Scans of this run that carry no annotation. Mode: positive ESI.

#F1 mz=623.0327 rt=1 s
m/e & norm. int. \\
540.0059 & 100 \\
623.0314 & 92 \\
477.9873 & 43 \\
558.0156 & 31 \\
393.9726 & 23 \\
475.9959 & 22 \\
455.9850 & 19 \\
413.9769 & 16 \\
415.9707 & 15 \\
331.9552 & 13 \\
541.0115 & 13 \\
457.9820 & 8 \\
351.9609 & 8 \\
289.9453 & 7 \\
269.9387 & 6 \\
329.9567 & 6 \\
478.9852 & 5 \\
125.9967 & 5 \\

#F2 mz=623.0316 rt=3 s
m/e & norm. int. \\
540.0059 & 100 \\
623.0310 & 91 \\
477.9892 & 39 \\
558.0172 & 32 \\
393.9704 & 23 \\
475.9921 & 23 \\
455.9864 & 19 \\
415.9712 & 15 \\
413.9752 & 13 \\
331.9542 & 12 \\
541.0075 & 10 \\
351.9590 & 8 \\
457.9876 & 7 \\
289.9447 & 7 \\
373.9642 & 6 \\
395.9680 & 5 \\
269.9388 & 5 \\
478.9818 & 5 \\

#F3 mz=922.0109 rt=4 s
m/e & norm. int. \\
922.0128 & 100 \\
301.1334 & 21 \\
302.1510 & 11 \\
645.0190 & 5 \\

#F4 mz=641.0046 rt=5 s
m/e & norm. int. \\
602.0275 & 100 \\
603.0202 & 62 \\
311.2044 & 28 \\
601.8851 & 25 \\
637.9904 & 22 \\

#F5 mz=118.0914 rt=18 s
m/e & norm. int. \\
118.0924 & 100 \\
118.0678 & 16 \\
117.0350 & 5 \\

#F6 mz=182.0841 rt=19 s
m/e & norm. int. \\
119.0533 & 100 \\
136.0781 & 87 \\
123.0499 & 70 \\
95.0564 & 53 \\
137.0855 & 17 \\
120.0573 & 17 \\
107.0488 & 14 \\
118.0701 & 13 \\
147.0458 & 12 \\
109.0707 & 11 \\
165.0633 & 10 \\
96.0619 & 9 \\
108.0535 & 6 \\
180.0935 & 6 \\
119.0257 & 5 \\
103.0607 & 4 \\
136.1117 & 4 \\
110.0696 & 3 \\

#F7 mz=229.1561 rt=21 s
m/e & norm. int. \\
229.1579 & 100 \\
142.0907 & 73 \\
110.0769 & 27 \\
129.1042 & 16 \\
118.0925 & 13 \\
210.1339 & 12 \\
142.0612 & 12 \\
122.0727 & 10 \\
112.0431 & 9 \\
153.0725 & 8 \\
97.0938 & 8 \\
146.9657 & 8 \\
157.0931 & 7 \\
124.0798 & 7 \\
143.0972 & 7 \\
141.0854 & 6 \\
218.9743 & 6 \\
100.0828 & 6 \\

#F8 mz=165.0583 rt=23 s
m/e & norm. int. \\
120.0849 & 100 \\
103.0601 & 60 \\
119.0526 & 19 \\
95.0554 & 14 \\
120.0462 & 8 \\
121.0869 & 5 \\
104.0661 & 5 \\
107.0480 & 4 \\
118.0535 & 3 \\
118.0707 & 3 \\
98.0610 & 3 \\

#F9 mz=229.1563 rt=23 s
m/e & norm. int. \\
229.1584 & 100 \\
142.0906 & 44 \\
210.1319 & 14 \\
118.0868 & 10 \\
143.0901 & 9 \\
116.0720 & 7 \\
211.1238 & 7 \\
110.0782 & 7 \\
120.0866 & 7 \\
124.0927 & 6 \\
114.0941 & 6 \\
164.0872 & 6 \\
95.0657 & 5 \\
124.0604 & 5 \\
113.0838 & 5 \\
107.0530 & 4 \\
165.1003 & 4 \\
134.0836 & 4 \\

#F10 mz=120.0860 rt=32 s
m/e & norm. int. \\
103.0597 & 100 \\
120.0884 & 25 \\
118.0718 & 15 \\
104.0606 & 11 \\
102.0517 & 5 \\
95.0414 & 4 \\

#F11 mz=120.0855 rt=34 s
m/e & norm. int. \\
103.0598 & 100 \\
120.0873 & 26 \\
104.0552 & 12 \\
118.0721 & 7 \\
102.0528 & 6 \\

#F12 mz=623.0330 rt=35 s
m/e & norm. int. \\
540.0061 & 100 \\
623.0323 & 90 \\
477.9886 & 46 \\
558.0129 & 30 \\
475.9937 & 24 \\
393.9714 & 24 \\
455.9868 & 21 \\
413.9746 & 18 \\
415.9731 & 14 \\
331.9525 & 13 \\
541.0057 & 11 \\
351.9628 & 11 \\
289.9441 & 9 \\
457.9808 & 8 \\
353.9565 & 6 \\
290.9290 & 6 \\
269.9364 & 5 \\
333.9485 & 5 \\

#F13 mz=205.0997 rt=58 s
m/e & norm. int. \\
146.0641 & 100 \\
118.0700 & 84 \\
144.0835 & 46 \\
143.0772 & 35 \\
170.0646 & 32 \\
132.0853 & 27 \\
188.0763 & 26 \\
130.0710 & 16 \\
142.0684 & 15 \\
159.0947 & 12 \\
115.0602 & 11 \\
117.0684 & 8 \\
160.0795 & 7 \\
145.0892 & 7 \\
155.0646 & 5 \\
147.0562 & 5 \\
117.0457 & 5 \\
119.0732 & 4 \\

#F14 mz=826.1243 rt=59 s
m/e & norm. int. \\
622.0298 & 100 \\
188.0735 & 65 \\
623.0403 & 15 \\
205.1002 & 13 \\
622.9850 & 9 \\
624.0327 & 6 \\
189.0713 & 6 \\
146.0658 & 5 \\
144.0903 & 3 \\
206.0885 & 3 \\
241.0909 & 3 \\
353.9599 & 3 \\
146.0387 & 3 \\
470.2219 & 2 \\
546.0939 & 2 \\
623.9565 & 2 \\
148.0132 & 2 \\
339.1382 & 2 \\

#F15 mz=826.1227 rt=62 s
m/e & norm. int. \\
622.0244 & 100 \\
188.0718 & 62 \\
623.0348 & 22 \\
205.1005 & 17 \\
539.9969 & 12 \\
189.0750 & 10 \\
206.1057 & 6 \\
622.9719 & 5 \\
146.0672 & 4 \\
621.8982 & 3 \\
189.0251 & 3 \\
123.0605 & 3 \\
277.0588 & 3 \\

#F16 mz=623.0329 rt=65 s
m/e & norm. int. \\
540.0057 & 100 \\
623.0327 & 90 \\
477.9894 & 41 \\
558.0179 & 37 \\
475.9940 & 25 \\
393.9716 & 23 \\
455.9881 & 21 \\
413.9766 & 16 \\
415.9742 & 15 \\
331.9543 & 14 \\
541.0107 & 13 \\
351.9591 & 11 \\
478.9780 & 7 \\
289.9442 & 6 \\
457.9789 & 6 \\
373.9632 & 5 \\
291.9402 & 5 \\
290.9294 & 5 \\

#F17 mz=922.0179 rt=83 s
m/e & norm. int. \\
922.0184 & 100 \\
301.1317 & 11 \\
622.0261 & 5 \\
302.1565 & 5 \\
336.1331 & 5 \\
662.5714 & 5 \\
460.1364 & 4 \\

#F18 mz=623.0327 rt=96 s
m/e & norm. int. \\
540.0060 & 100 \\
623.0324 & 89 \\
477.9911 & 40 \\
558.0184 & 36 \\
393.9700 & 25 \\
475.9944 & 24 \\
455.9883 & 23 \\
413.9792 & 17 \\
415.9742 & 16 \\
541.0069 & 14 \\
331.9556 & 14 \\
351.9601 & 12 \\
457.9856 & 9 \\
289.9436 & 7 \\
329.9590 & 6 \\
353.9594 & 6 \\
478.9868 & 6 \\
287.9501 & 6 \\

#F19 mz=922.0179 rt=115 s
m/e & norm. int. \\
922.0183 & 100 \\
301.1460 & 11 \\
538.9974 & 5 \\
677.9675 & 5 \\
653.1157 & 5 \\

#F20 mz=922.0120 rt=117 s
m/e & norm. int. \\
922.0147 & 100 \\
301.1387 & 15 \\
578.5452 & 6 \\
353.2185 & 6 \\
502.2696 & 5 \\

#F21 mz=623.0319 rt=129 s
m/e & norm. int. \\
623.0334 & 100 \\
540.0050 & 99 \\
477.9894 & 36 \\
558.0163 & 31 \\
475.9949 & 25 \\
455.9868 & 22 \\
393.9689 & 21 \\
413.9767 & 18 \\
415.9720 & 14 \\
541.0086 & 14 \\
331.9546 & 13 \\
351.9625 & 11 \\
289.9449 & 7 \\
373.9632 & 7 \\
457.9842 & 6 \\
287.9463 & 6 \\
291.9397 & 6 \\
290.9318 & 5 \\

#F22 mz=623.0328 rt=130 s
m/e & norm. int. \\
540.0052 & 100 \\
623.0320 & 95 \\
477.9889 & 41 \\
558.0164 & 34 \\
475.9933 & 28 \\
393.9704 & 27 \\
455.9877 & 20 \\
413.9763 & 16 \\
415.9723 & 15 \\
331.9548 & 13 \\
541.0125 & 13 \\
351.9577 & 9 \\
457.9853 & 8 \\
289.9457 & 7 \\
353.9566 & 6 \\
291.9407 & 6 \\
373.9619 & 5 \\
269.9391 & 5 \\

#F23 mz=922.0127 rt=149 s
m/e & norm. int. \\
301.0747 & 100 \\
922.0182 & 51 \\
302.0742 & 13 \\
303.0717 & 12 \\
301.1393 & 11 \\
644.0218 & 4 \\
310.1588 & 4 \\
790.9630 & 4 \\
526.0422 & 3 \\
300.9792 & 3 \\
439.2133 & 3 \\

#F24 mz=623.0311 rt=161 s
m/e & norm. int. \\
540.0056 & 100 \\
623.0316 & 86 \\
477.9899 & 39 \\
558.0145 & 35 \\
475.9929 & 25 \\
455.9867 & 21 \\
393.9736 & 21 \\
541.0090 & 15 \\
413.9765 & 14 \\
415.9741 & 12 \\
331.9551 & 10 \\
351.9592 & 10 \\
289.9443 & 8 \\
457.9805 & 7 \\
291.9393 & 5 \\
395.9686 & 5 \\
352.9435 & 5 \\
559.0224 & 5 \\

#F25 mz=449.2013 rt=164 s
m/e & norm. int. \\
120.0856 & 100 \\
116.0770 & 33 \\
159.0837 & 22 \\
263.1399 & 20 \\
141.0668 & 20 \\
121.0886 & 14 \\
187.0735 & 13 \\
235.1080 & 13 \\
197.1307 & 10 \\
207.1262 & 9 \\
136.0788 & 8 \\
188.0672 & 8 \\
142.1087 & 8 \\
112.0842 & 7 \\
249.1214 & 7 \\
263.1040 & 7 \\
215.1440 & 7 \\
120.0537 & 7 \\

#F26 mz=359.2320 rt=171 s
m/e & norm. int. \\
201.1242 & 100 \\
156.1060 & 37 \\
200.1442 & 36 \\
183.1175 & 34 \\
129.1053 & 24 \\
202.1306 & 19 \\
141.1040 & 16 \\
201.0869 & 16 \\
155.1220 & 13 \\
229.1222 & 13 \\
228.1741 & 12 \\
187.1146 & 11 \\
130.0712 & 10 \\
184.1002 & 10 \\
212.0997 & 9 \\
197.1155 & 9 \\
166.0919 & 8 \\
141.0829 & 7 \\

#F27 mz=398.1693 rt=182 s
m/e & norm. int. \\
248.1379 & 100 \\
398.1696 & 72 \\
249.1290 & 18 \\
144.1072 & 14 \\
120.0849 & 12 \\
147.0410 & 12 \\
127.0898 & 12 \\
180.0658 & 10 \\
241.0870 & 9 \\
162.0530 & 9 \\
269.1317 & 9 \\
141.0995 & 8 \\
102.0605 & 8 \\
226.1290 & 8 \\
201.1194 & 8 \\
173.1321 & 8 \\
354.1646 & 7 \\
157.1410 & 7 \\

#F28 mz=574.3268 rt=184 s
m/e & norm. int. \\
197.1318 & 100 \\
169.1360 & 68 \\
263.1373 & 35 \\
235.1470 & 22 \\
136.0799 & 20 \\
198.1328 & 13 \\
231.1013 & 12 \\
201.1227 & 12 \\
312.1983 & 10 \\
170.1405 & 10 \\
215.1185 & 7 \\
360.1803 & 7 \\
215.1556 & 7 \\
225.1222 & 7 \\
217.0854 & 6 \\
313.1872 & 6 \\
116.0744 & 6 \\
229.1174 & 6 \\

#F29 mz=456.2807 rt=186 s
m/e & norm. int. \\
229.1561 & 100 \\
200.1426 & 77 \\
155.1193 & 21 \\
201.1434 & 15 \\
228.1346 & 14 \\
141.1053 & 12 \\
183.1166 & 12 \\
183.1539 & 8 \\
230.1584 & 5 \\
110.0726 & 5 \\
116.0760 & 4 \\
184.1151 & 4 \\
127.0901 & 4 \\
286.1795 & 4 \\
197.0966 & 4 \\
129.0998 & 3 \\
212.1507 & 3 \\
138.0942 & 3 \\

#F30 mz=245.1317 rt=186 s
m/e & norm. int. \\
154.0790 & 100 \\
120.0847 & 89 \\
98.0631 & 20 \\
173.1171 & 19 \\
245.1330 & 15 \\
217.1356 & 11 \\
185.0876 & 11 \\
172.0933 & 11 \\
125.0749 & 10 \\
228.0983 & 10 \\
129.1089 & 9 \\
112.0346 & 9 \\
154.0304 & 9 \\
184.0827 & 8 \\
121.0936 & 8 \\
158.0412 & 7 \\
152.1029 & 7 \\
186.1369 & 7 \\

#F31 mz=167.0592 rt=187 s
m/e & norm. int. \\
151.0260 & 100 \\
133.0191 & 66 \\
167.0608 & 55 \\
134.0188 & 40 \\
120.0846 & 37 \\
103.0631 & 35 \\
117.0078 & 29 \\

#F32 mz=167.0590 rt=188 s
m/e & norm. int. \\
151.0264 & 100 \\
133.0181 & 74 \\
110.0709 & 22 \\
111.0082 & 21 \\

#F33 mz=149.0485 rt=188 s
m/e & norm. int. \\
133.0182 & 100 \\
115.0063 & 42 \\
134.0011 & 18 \\
130.0714 & 17 \\

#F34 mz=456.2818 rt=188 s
m/e & norm. int. \\
229.1571 & 100 \\
200.1434 & 94 \\
201.1287 & 29 \\
155.1225 & 21 \\
228.1364 & 18 \\
141.1053 & 13 \\
186.0974 & 12 \\
183.1142 & 11 \\
155.0926 & 11 \\
120.0814 & 10 \\
166.0968 & 10 \\
136.0598 & 8 \\
110.0775 & 7 \\
187.1067 & 7 \\
431.1795 & 7 \\
212.1420 & 7 \\
301.1283 & 7 \\
230.1458 & 7 \\

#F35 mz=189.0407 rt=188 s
m/e & norm. int. \\
169.0380 & 100 \\
167.0604 & 14 \\
151.0268 & 13 \\
170.0375 & 9 \\
130.0211 & 5 \\
133.0184 & 4 \\
110.0837 & 4 \\
168.0318 & 4 \\
178.1303 & 4 \\

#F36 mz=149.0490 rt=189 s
m/e & norm. int. \\
133.0179 & 100 \\
114.9652 & 99 \\
105.9562 & 77 \\

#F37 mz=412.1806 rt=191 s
m/e & norm. int. \\
262.1539 & 100 \\
412.1799 & 53 \\
263.1443 & 25 \\
114.0698 & 14 \\
120.0867 & 14 \\
121.0261 & 11 \\
136.0771 & 11 \\
157.1318 & 10 \\
264.1493 & 10 \\
110.0791 & 9 \\
180.0695 & 8 \\
251.1948 & 8 \\
238.0772 & 8 \\
144.0913 & 8 \\
227.1045 & 7 \\
164.9624 & 7 \\
257.1365 & 6 \\
263.1099 & 6 \\

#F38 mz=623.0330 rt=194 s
m/e & norm. int. \\
540.0055 & 100 \\
623.0331 & 96 \\
477.9908 & 39 \\
558.0173 & 34 \\
393.9726 & 24 \\
475.9920 & 19 \\
455.9857 & 18 \\
413.9789 & 15 \\
541.0093 & 15 \\
415.9748 & 14 \\
331.9547 & 11 \\
351.9575 & 10 \\
289.9436 & 8 \\
457.9835 & 7 \\
478.9825 & 6 \\
287.9492 & 5 \\
290.9276 & 5 \\
269.9404 & 5 \\

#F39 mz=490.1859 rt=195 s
m/e & norm. int. \\
145.0644 & 100 \\
199.0726 & 62 \\
99.0592 & 41 \\
153.0711 & 22 \\
211.0710 & 19 \\
181.0630 & 17 \\
130.0554 & 16 \\
173.0963 & 13 \\
127.0548 & 12 \\
206.1195 & 11 \\
136.0415 & 10 \\
146.0656 & 9 \\
233.1451 & 9 \\
136.0777 & 9 \\
274.1001 & 8 \\
169.1301 & 8 \\
173.1378 & 8 \\
116.0796 & 7 \\

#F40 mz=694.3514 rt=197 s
m/e & norm. int. \\
245.1136 & 100 \\
205.0972 & 65 \\
535.7625 & 52 \\
467.1972 & 48 \\
177.1049 & 41 \\
318.1808 & 24 \\
614.3260 & 22 \\
292.1268 & 22 \\
389.1774 & 20 \\
536.2625 & 20 \\
246.1159 & 19 \\
302.1447 & 19 \\
273.1638 & 19 \\
468.1950 & 18 \\
486.2360 & 15 \\
341.1784 & 14 \\
517.2772 & 14 \\
585.2931 & 13 \\

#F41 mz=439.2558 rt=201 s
m/e & norm. int. \\
229.1552 & 100 \\
116.0760 & 56 \\
213.1618 & 39 \\
185.1724 & 23 \\
211.1436 & 23 \\
215.1399 & 15 \\
261.1713 & 14 \\
227.1820 & 13 \\
110.0797 & 13 \\
199.1873 & 12 \\
183.0970 & 9 \\
301.1153 & 9 \\
120.0846 & 8 \\
183.1517 & 8 \\
183.1178 & 8 \\
116.0534 & 8 \\
201.1189 & 7 \\
97.0741 & 7 \\

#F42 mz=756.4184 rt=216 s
m/e & norm. int. \\
328.1129 & 100 \\
572.2908 & 41 \\
441.1959 & 29 \\
213.0882 & 24 \\
413.1945 & 21 \\
329.1205 & 16 \\
185.0970 & 15 \\
157.1378 & 12 \\
345.1551 & 12 \\
344.1411 & 12 \\
512.2371 & 11 \\
328.0421 & 11 \\
414.2053 & 10 \\
573.2772 & 9 \\
597.3282 & 8 \\
201.1294 & 8 \\
395.1911 & 8 \\
442.1457 & 8 \\

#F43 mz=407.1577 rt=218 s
m/e & norm. int. \\
241.1324 & 100 \\
407.1567 & 71 \\
242.1179 & 35 \\
243.1240 & 13 \\
120.0882 & 8 \\
105.0329 & 5 \\
159.1137 & 4 \\
226.1209 & 4 \\
185.1044 & 4 \\
258.1100 & 4 \\
202.0922 & 4 \\
102.0543 & 4 \\
249.0990 & 4 \\
305.1515 & 3 \\
99.0930 & 3 \\
302.1585 & 3 \\
262.1085 & 3 \\
397.1411 & 3 \\

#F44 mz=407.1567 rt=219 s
m/e & norm. int. \\
241.1321 & 100 \\
407.1570 & 58 \\
242.1195 & 19 \\
105.0444 & 7 \\
121.0338 & 7 \\
120.0875 & 5 \\
242.0738 & 5 \\
269.1914 & 4 \\
201.1088 & 4 \\
287.1967 & 4 \\
238.1388 & 4 \\
276.1449 & 4 \\
171.1055 & 4 \\
287.1458 & 4 \\
237.1018 & 4 \\
311.1822 & 4 \\
278.1161 & 3 \\
261.1549 & 3 \\

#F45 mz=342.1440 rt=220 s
m/e & norm. int. \\
175.0910 & 100 \\
105.0389 & 44 \\
124.0445 & 21 \\
176.0915 & 12 \\
106.0380 & 9 \\
327.0783 & 5 \\
220.1020 & 4 \\
174.0974 & 4 \\
177.0986 & 2 \\
278.1288 & 2 \\
125.0510 & 2 \\
135.1199 & 2 \\
143.0856 & 2 \\
225.1126 & 2 \\
192.1427 & 2 \\
252.1864 & 2 \\
221.0953 & 2 \\
173.1096 & 2 \\

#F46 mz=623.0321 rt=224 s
m/e & norm. int. \\
540.0060 & 100 \\
623.0320 & 93 \\
477.9891 & 39 \\
558.0165 & 33 \\
475.9941 & 22 \\
393.9703 & 22 \\
455.9882 & 21 \\
415.9730 & 17 \\
413.9781 & 15 \\
331.9554 & 15 \\
541.0085 & 12 \\
351.9607 & 9 \\
289.9447 & 8 \\
457.9826 & 7 \\
395.9669 & 6 \\
287.9467 & 5 \\
290.9288 & 5 \\
478.9976 & 5 \\

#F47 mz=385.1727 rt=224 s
m/e & norm. int. \\
147.0492 & 100 \\
202.1270 & 59 \\
105.0401 & 41 \\
121.0349 & 23 \\
200.1122 & 22 \\
120.0898 & 21 \\
339.1729 & 19 \\
327.0859 & 14 \\
220.0972 & 12 \\
119.0541 & 11 \\
218.1128 & 10 \\
234.1069 & 10 \\
367.1644 & 10 \\
265.1528 & 10 \\
237.1181 & 10 \\
203.1255 & 9 \\
203.0978 & 8 \\
349.1517 & 8 \\

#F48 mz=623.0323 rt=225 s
m/e & norm. int. \\
540.0050 & 100 \\
623.0342 & 85 \\
477.9903 & 37 \\
558.0166 & 33 \\
393.9713 & 24 \\
475.9940 & 24 \\
455.9883 & 21 \\
413.9743 & 14 \\
415.9711 & 14 \\
331.9536 & 13 \\
541.0116 & 12 \\
289.9448 & 9 \\
351.9604 & 8 \\
457.9821 & 7 \\
290.9276 & 5 \\
287.9488 & 5 \\
329.9579 & 5 \\
291.9425 & 5 \\

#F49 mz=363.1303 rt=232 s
m/e & norm. int. \\
213.1010 & 100 \\
363.1297 & 55 \\
214.0886 & 24 \\
105.0384 & 6 \\
242.0771 & 5 \\
145.1035 & 5 \\
215.0853 & 4 \\
175.1183 & 3 \\
317.1183 & 3 \\
137.0529 & 3 \\
345.1191 & 3 \\
243.0881 & 2 \\
301.1376 & 2 \\
346.1067 & 2 \\
254.0773 & 2 \\
98.8965 & 2 \\
149.1016 & 2 \\
187.1167 & 2 \\

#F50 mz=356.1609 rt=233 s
m/e & norm. int. \\
189.1058 & 100 \\
105.0389 & 18 \\
190.1046 & 17 \\
124.0437 & 10 \\
106.0483 & 4 \\
250.0801 & 4 \\
155.1286 & 3 \\
228.0994 & 3 \\
160.0895 & 2 \\
133.1011 & 2 \\
191.1263 & 2 \\
198.1239 & 2 \\
189.0518 & 2 \\
191.0785 & 2 \\
106.0268 & 2 \\
157.1024 & 2 \\

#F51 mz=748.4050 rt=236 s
m/e & norm. int. \\
403.1952 & 100 \\
284.1385 & 80 \\
256.1472 & 62 \\
392.1587 & 62 \\
199.1453 & 37 \\
306.1460 & 35 \\
367.1360 & 35 \\
289.1220 & 34 \\
377.1460 & 33 \\
550.2650 & 27 \\
241.1311 & 25 \\
159.0984 & 24 \\
404.2030 & 24 \\
385.1869 & 20 \\
245.1275 & 19 \\
393.1631 & 18 \\
120.0846 & 17 \\
284.1071 & 16 \\

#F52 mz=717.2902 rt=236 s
m/e & norm. int. \\
377.1460 & 100 \\
363.1297 & 43 \\
378.1501 & 24 \\
227.1172 & 14 \\
364.1350 & 9 \\
213.1024 & 7 \\
379.1544 & 4 \\
379.1340 & 3 \\
188.1112 & 2 \\
377.0397 & 2 \\
364.0930 & 2 \\
345.1895 & 2 \\
378.0636 & 1 \\
337.1526 & 1 \\
228.0996 & 1 \\
714.3665 & 1 \\
188.0884 & 1 \\
352.2397 & 1 \\

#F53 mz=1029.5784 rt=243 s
m/e & norm. int. \\
478.2621 & 100 \\
496.2707 & 48 \\
479.2650 & 37 \\
514.2814 & 34 \\
497.2753 & 17 \\
480.2727 & 15 \\
335.2366 & 15 \\
353.2472 & 14 \\
460.2473 & 12 \\
515.2823 & 11 \\
498.2783 & 9 \\
462.2684 & 9 \\
536.2692 & 8 \\
461.2481 & 6 \\
126.0232 & 5 \\
462.2406 & 5 \\
463.2682 & 4 \\
371.2599 & 4 \\

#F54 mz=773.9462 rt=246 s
m/e & norm. int. \\
480.2762 & 100 \\
462.2657 & 99 \\
498.2869 & 32 \\
463.2699 & 31 \\
481.2797 & 30 \\
337.2524 & 24 \\
516.2979 & 11 \\
499.2907 & 10 \\
464.2665 & 9 \\
482.2781 & 9 \\
338.2557 & 6 \\
319.2412 & 5 \\
517.3021 & 3 \\
500.2904 & 3 \\
126.0268 & 3 \\
227.1465 & 2 \\
465.2702 & 2 \\
483.2813 & 2 \\

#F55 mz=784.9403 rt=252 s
m/e & norm. int. \\
538.2800 & 100 \\
462.2657 & 95 \\
480.2768 & 89 \\
463.2699 & 30 \\
539.2821 & 28 \\
337.2515 & 26 \\
481.2789 & 25 \\
520.2692 & 25 \\
498.2867 & 24 \\
540.2848 & 10 \\
521.2726 & 9 \\
464.2708 & 9 \\
338.2567 & 9 \\
516.2921 & 7 \\
499.2928 & 7 \\
482.2785 & 6 \\
413.2613 & 5 \\
319.2373 & 4 \\

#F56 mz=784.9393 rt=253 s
m/e & norm. int. \\
538.2803 & 100 \\
462.2662 & 84 \\
480.2766 & 78 \\
539.2825 & 29 \\
498.2853 & 26 \\
463.2712 & 26 \\
337.2503 & 25 \\
481.2803 & 25 \\
520.2671 & 24 \\
540.2804 & 9 \\
516.2963 & 9 \\
499.2890 & 8 \\
338.2558 & 7 \\
521.2766 & 7 \\
464.2675 & 6 \\
413.2617 & 6 \\
319.2420 & 5 \\
482.2813 & 5 \\

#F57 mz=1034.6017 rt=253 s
m/e & norm. int. \\
480.2759 & 100 \\
462.2657 & 74 \\
498.2857 & 36 \\
481.2796 & 32 \\
463.2689 & 24 \\
337.2514 & 16 \\
516.2968 & 14 \\
499.2889 & 11 \\
1031.5925 & 11 \\
482.2780 & 10 \\
464.2672 & 8 \\
1032.5980 & 7 \\
338.2558 & 4 \\
517.3007 & 4 \\
500.2893 & 4 \\
319.2417 & 2 \\
483.2792 & 2 \\
518.3005 & 2 \\

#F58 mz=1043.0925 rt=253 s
m/e & norm. int. \\
480.2776 & 100 \\
538.2822 & 80 \\
498.2873 & 63 \\
462.2667 & 47 \\
516.2978 & 33 \\
1031.5977 & 31 \\
481.2809 & 30 \\
539.2802 & 23 \\
1032.5981 & 21 \\
499.2900 & 20 \\
463.2698 & 14 \\
517.3012 & 12 \\
482.2749 & 10 \\
1033.5983 & 9 \\
540.2833 & 9 \\
500.2830 & 8 \\
520.2697 & 7 \\
462.1989 & 6 \\

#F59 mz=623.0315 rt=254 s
m/e & norm. int. \\
540.0055 & 100 \\
623.0318 & 84 \\
477.9884 & 38 \\
558.0169 & 34 \\
475.9930 & 22 \\
393.9697 & 21 \\
455.9875 & 20 \\
413.9764 & 17 \\
415.9737 & 13 \\
541.0079 & 11 \\
331.9545 & 10 \\
289.9432 & 8 \\
351.9590 & 7 \\
457.9828 & 7 \\
353.9564 & 5 \\
290.9285 & 5 \\
287.9485 & 5 \\
269.9376 & 5 \\

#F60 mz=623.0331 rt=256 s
m/e & norm. int. \\
540.0052 & 100 \\
623.0320 & 93 \\
477.9886 & 39 \\
558.0161 & 34 \\
475.9933 & 24 \\
393.9705 & 23 \\
455.9878 & 18 \\
413.9761 & 15 \\
415.9693 & 14 \\
541.0092 & 11 \\
331.9542 & 11 \\
351.9606 & 10 \\
289.9455 & 7 \\
457.9854 & 6 \\
353.9550 & 5 \\
395.9641 & 5 \\
478.9900 & 5 \\
329.9585 & 4 \\

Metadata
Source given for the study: animalia
Instrument: maXis
Preparation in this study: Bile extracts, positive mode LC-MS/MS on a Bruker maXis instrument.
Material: bile
Method: positive mode LC-MS/MS, maXis
Study: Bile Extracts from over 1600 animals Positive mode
